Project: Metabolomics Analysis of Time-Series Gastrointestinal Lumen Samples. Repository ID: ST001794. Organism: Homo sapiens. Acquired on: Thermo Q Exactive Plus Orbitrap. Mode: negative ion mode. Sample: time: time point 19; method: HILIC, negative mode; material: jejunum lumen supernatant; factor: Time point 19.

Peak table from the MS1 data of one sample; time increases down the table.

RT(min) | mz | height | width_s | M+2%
1.79 | 242.012 | 2.9e5 | 5 | 4
1.79 | 89.004 | 6.5e4 | 28 | -
1.79 | 140.982 | 6.2e4 | 9 | -
1.79 | 92.926 | 3.8e5 | 3 | -
1.79 | 134.893 | 1.8e5 | 3 | -
1.79 | 221.901 | 1.8e5 | 47 | -
1.79 | 115.002 | 1.6e5 | 3 | -
1.79 | 211.082 | 1.1e5 | 14 | -
1.79 | 102.955 | 1.1e5 | 5 | -
1.80 | 172.096 | 3.7e5 | 4 | -
1.80 | 94.923 | 2.5e5 | 11 | -
1.80 | 119.945 | 1.4e5 | 5 | -
1.80 | 227.996 | 8.5e4 | 4 | -
1.80 | 177.911 | 7.5e4 | 47 | -
1.80 | 121.028 | 1.2e5 | 19 | -
1.81 | 96.958 | 1.1e5 | 9 | -
1.82 | 144.922 | 4.9e5 | 2 | -
1.82 | 92.926 | 3.4e5 | 2 | -
1.82 | 102.955 | 9.0e4 | 1 | -
1.83 | 165.018 | 3.5e5 | 8 | -
1.83 | 103.038 | 3.1e5 | 2 | -
1.84 | 260.022 | 1.8e5 | 5 | -
1.85 | 102.955 | 1.0e5 | 1 | -
1.86 | 112.984 | 4.9e5 | 3 | -
1.87 | 144.922 | 5.3e5 | 4 | -
1.87 | 92.926 | 3.7e5 | 3 | -
1.87 | 173.019 | 1.7e5 | 3 | -
1.87 | 119.945 | 1.6e5 | 4 | -
1.87 | 102.955 | 1.1e5 | 2 | -
1.88 | 132.866 | 3.4e5 | 1 | -
1.89 | 92.926 | 3.4e5 | 1 | -
1.89 | 93.044 | 7.3e4 | 5 | -
1.90 | 89.023 | 3.8e5 | 2 | -
1.90 | 144.922 | 5.4e5 | 2 | -
1.90 | 131.070 | 9.5e4 | 17 | -
1.91 | 85.003 | 8.5e4 | 3 | -
1.92 | 171.026 | 3.8e5 | 4 | -
1.92 | 94.923 | 2.4e5 | 2 | -
1.92 | 160.997 | 2.4e5 | 3 | 35
1.92 | 215.072 | 2.3e5 | 2 | -
1.92 | 229.068 | 1.8e5 | 3 | -
1.92 | 202.964 | 1.6e5 | 3 | -
1.92 | 149.041 | 1.2e5 | 3 | -
1.93 | 101.932 | 2.2e5 | 12 | -
1.93 | 185.961 | 1.3e5 | 4 | -
1.93 | 273.006 | 2.0e5 | 6 | -
1.94 | 98.937 | 1.1e5 | 9 | -
1.94 | 132.866 | 3.8e5 | 3 | -
1.95 | 138.018 | 6.5e4 | 12 | -
1.96 | 89.023 | 3.6e5 | 1 | -
1.97 | 112.984 | 4.5e5 | 3 | -
1.97 | 92.926 | 3.5e5 | 2 | -
1.98 | 102.955 | 8.8e4 | 1 | -
1.98 | 144.922 | 5.0e5 | 1 | -
1.98 | 112.984 | 4.7e5 | 1 | -
1.98 | 134.893 | 1.2e5 | 7 | -
1.98 | 132.866 | 5.2e5 | 2 | -
1.98 | 94.923 | 2.3e5 | 3 | -
1.99 | 84.008 | 2.0e5 | 1 | -
1.99 | 140.984 | 1.1e5 | 7 | -
2.00 | 171.830 | 4.1e5 | 14 | -
2.00 | 92.926 | 3.7e5 | 4 | -
2.00 | 136.861 | 1.7e5 | 41 | -
2.00 | 96.958 | 1.2e5 | 4 | -
2.00 | 102.955 | 9.9e4 | 2 | -
2.00 | 173.827 | 9.3e4 | 15 | -
2.00 | 158.081 | 6.8e4 | 4 | -
2.00 | 134.864 | 4.7e5 | 7 | -
2.00 | 98.905 | 8.5e4 | 6 | -
2.01 | 119.945 | 1.5e5 | 2 | -
2.01 | 94.923 | 2.4e5 | 4 | -
2.01 | 219.050 | 8.4e4 | 8 | -
2.02 | 85.003 | 8.4e4 | 6 | -
2.03 | 196.909 | 9.2e4 | 10 | -
2.03 | 102.955 | 1.0e5 | 6 | -
2.03 | 135.009 | 5.8e4 | 14 | -
2.04 | 237.991 | 6.6e4 | 5 | -
2.04 | 209.067 | 1.4e5 | 3 | -
2.04 | 112.984 | 4.9e5 | 4 | -
2.04 | 89.023 | 3.8e5 | 5 | -
2.05 | 174.963 | 7.2e4 | 39 | -
2.06 | 98.937 | 8.6e4 | 2 | -
2.06 | 94.923 | 2.2e5 | 2 | -
2.07 | 112.984 | 5.0e5 | 2 | -
2.07 | 119.945 | 1.4e5 | 2 | -
2.07 | 89.023 | 3.5e5 | 1 | -
2.08 | 121.028 | 7.1e4 | 9 | -
2.08 | 138.018 | 6.1e4 | 1 | -
2.08 | 144.922 | 5.5e5 | 1 | -
2.08 | 112.984 | 5.0e5 | 3 | -
2.08 | 134.893 | 1.5e5 | 6 | -
2.08 | 140.984 | 1.1e5 | 13 | -
2.08 | 116.927 | 4.1e5 | 7 | -
2.08 | 92.926 | 3.6e5 | 3 | -
2.08 | 271.165 | 3.4e5 | 4 | -
2.08 | 110.974 | 2.6e5 | 1 | -
2.08 | 261.136 | 1.9e5 | 4 | 35
2.08 | 207.011 | 5.8e4 | 4 | -
2.08 | 89.023 | 3.3e5 | 3 | -
2.09 | 117.054 | 6.7e4 | 5 | -
2.10 | 138.986 | 6.4e4 | 21 | -
2.10 | 144.922 | 5.6e5 | 2 | -
2.10 | 94.923 | 2.3e5 | 6 | -
2.10 | 94.979 | 2.1e5 | 4 | -
2.10 | 200.948 | 5.9e4 | 7 | -
2.11 | 101.023 | 3.7e5 | 3 | -
2.11 | 119.015 | 6.9e4 | 4 | -
2.11 | 138.018 | 6.9e4 | 4 | -
2.12 | 85.003 | 8.9e4 | 5 | -
2.12 | 102.955 | 8.4e4 | 2 | -
2.13 | 113.925 | 6.6e4 | 39 | -
2.14 | 158.081 | 1.6e5 | 4 | -
2.14 | 116.919 | 1.4e5 | 21 | -
2.14 | 119.945 | 1.4e5 | 2 | -
2.14 | 168.933 | 8.3e4 | 5 | -
2.14 | 171.011 | 4.4e5 | 5 | 5
2.14 | 92.926 | 3.3e5 | 3 | -
2.14 | 102.955 | 8.7e4 | 1 | -
2.14 | 112.970 | 7.4e4 | 7 | -
2.15 | 112.984 | 4.9e5 | 2 | -
2.15 | 89.023 | 3.7e5 | 2 | -
2.16 | 132.866 | 3.3e5 | 5 | -
2.16 | 92.926 | 3.0e5 | 2 | -
2.16 | 98.937 | 9.3e4 | 15 | -
2.16 | 112.984 | 4.6e5 | 1 | -
2.16 | 101.932 | 2.3e5 | 2 | -
2.16 | 211.046 | 1.1e5 | 5 | -
2.17 | 117.054 | 1.0e5 | 7 | -
2.18 | 119.945 | 3.0e5 | 3 | -
2.18 | 101.932 | 2.1e5 | 2 | -
2.18 | 121.942 | 9.4e4 | 2 | -
2.18 | 138.018 | 7.2e4 | 31 | -
2.19 | 85.003 | 8.4e4 | 9 | -
2.20 | 195.952 | 1.9e5 | 3 | -
2.20 | 144.922 | 5.1e5 | 5 | -
2.20 | 116.927 | 2.9e5 | 4 | -
2.22 | 145.049 | 5.7e5 | 3 | -
2.22 | 204.931 | 1.0e5 | 9 | -
2.22 | 249.920 | 6.5e4 | 10 | -
2.23 | 89.023 | 2.9e5 | 4 | -
2.23 | 101.932 | 2.1e5 | 3 | -
2.24 | 161.912 | 2.5e5 | 7 | -
2.24 | 240.901 | 1.3e5 | 7 | -
2.25 | 134.893 | 4.5e5 | 2 | -
2.25 | 116.927 | 2.5e5 | 2 | -
2.25 | 248.892 | 1.9e5 | 6 | -
2.25 | 241.898 | 9.0e4 | 6 | -
2.25 | 250.891 | 8.4e4 | 6 | -
2.25 | 316.920 | 7.2e4 | 8 | -
2.25 | 265.911 | 7.0e4 | 8 | -
2.25 | 225.869 | 5.9e4 | 7 | -
2.25 | 132.866 | 3.4e5 | 3 | -
2.25 | 112.984 | 2.8e5 | 2 | -
2.25 | 63.991 | 1.2e5 | 3 | -
2.25 | 159.885 | 1.0e5 | 7 | -
2.26 | 136.890 | 1.6e5 | 9 | -
2.26 | 140.984 | 8.4e4 | 3 | -
2.26 | 135.893 | 5.8e4 | 9 | -
2.26 | 62.984 | 7.0e4 | 7 | -
2.27 | 221.873 | 4.0e5 | 7 | -
2.27 | 223.871 | 2.8e5 | 7 | -
2.27 | 186.904 | 8.0e4 | 6 | -
2.27 | 65.013 | 1.9e5 | 2 | -
2.28 | 144.922 | 4.2e5 | 1 | -
2.28 | 101.932 | 2.1e5 | 2 | -
2.28 | 265.010 | 1.0e5 | 5 | -
2.29 | 134.893 | 4.9e5 | 5 | -
2.29 | 180.032 | 3.8e5 | 5 | 4
2.29 | 245.894 | 2.8e5 | 8 | -
2.29 | 231.942 | 1.6e5 | 9 | -
2.29 | 214.879 | 8.1e4 | 9 | -
2.29 | 96.958 | 1.4e5 | 4 | -
2.29 | 116.024 | 1.3e5 | 24 | -
2.30 | 89.023 | 3.1e5 | 1 | -
2.30 | 226.059 | 6.8e4 | 4 | -
2.31 | 227.996 | 2.7e5 | 6 | 5
2.31 | 288.057 | 9.1e4 | 4 | -
2.31 | 194.854 | 1.9e5 | 10 | -
2.31 | 196.852 | 1.9e5 | 9 | -
2.31 | 96.958 | 1.3e5 | 3 | -
2.31 | 198.849 | 7.0e4 | 9 | -
2.31 | 197.067 | 1.5e5 | 4 | -
2.32 | 101.932 | 2.2e5 | 1 | -
2.33 | 144.065 | 7.9e4 | 4 | -
2.33 | 132.866 | 3.4e5 | 2 | -
2.33 | 119.945 | 1.1e5 | 1 | -
2.33 | 116.927 | 2.9e5 | 2 | -
2.34 | 65.013 | 2.7e5 | 8 | -
2.35 | 112.984 | 3.9e5 | 2 | -
2.35 | 132.866 | 3.5e5 | 2 | -
2.35 | 134.893 | 1.8e5 | 4 | -
2.35 | 98.937 | 9.3e4 | 5 | -
2.36 | 119.945 | 3.3e5 | 2 | -
2.36 | 101.932 | 2.5e5 | 5 | -
2.36 | 216.980 | 1.0e5 | 5 | -
2.36 | 112.984 | 4.4e5 | 1 | -
2.36 | 121.028 | 7.1e4 | 19 | -
2.36 | 121.942 | 1.1e5 | 2 | -
2.37 | 144.922 | 5.5e5 | 6 | -
2.37 | 140.984 | 1.1e5 | 10 | -
